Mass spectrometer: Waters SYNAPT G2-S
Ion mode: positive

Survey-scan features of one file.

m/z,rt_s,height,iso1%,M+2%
278.854,174,4.6e2,-,-
267.134,175,8.9e3,-,-
361.198,175,8.9e3,22,-
316.126,175,8.5e3,-,-
219.134,175,5.8e3,-,-
241.116,175,5.4e3,-,-
295.157,175,3.6e3,-,-
289.115,175,2.7e3,-,-
173.128,175,2.5e3,-,-
249.124,175,1.5e3,-,-
268.132,175,1.5e3,-,-
147.076,175,1.4e3,-,-
364.161,175,8.7e2,-,-
362.157,175,8.1e2,-,-
332.101,175,6.2e2,-,-
144.081,175,4.4e2,-,-
277.118,176,1.5e3,-,-
320.171,176,1.2e3,-,-
310.176,176,6.2e2,-,-
454.240,177,7.2e2,-,-
345.213,177,5.6e2,-,-
432.209,177,4.8e2,-,-
497.197,177,4.6e2,-,-
300.202,177,4.5e2,-,-
339.956,178,1.1e3,-,-
361.936,178,6.3e2,-,-
408.030,178,6.3e2,-,-
120.186,180,7.8e2,-,-
286.023,180,7.1e2,-,-
174.039,180,7.0e2,-,-
475.215,180,5.7e2,-,-
281.113,181,7.9e3,14,-
152.057,181,4.9e3,10,-
303.096,181,3.2e3,16,-
168.092,181,7.2e2,-,-
386.047,182,3.6e3,-,-
118.086,182,1.8e3,-,-
357.212,182,1.7e3,-,-
421.950,182,1.5e3,-,-
527.016,182,7.1e2,-,-
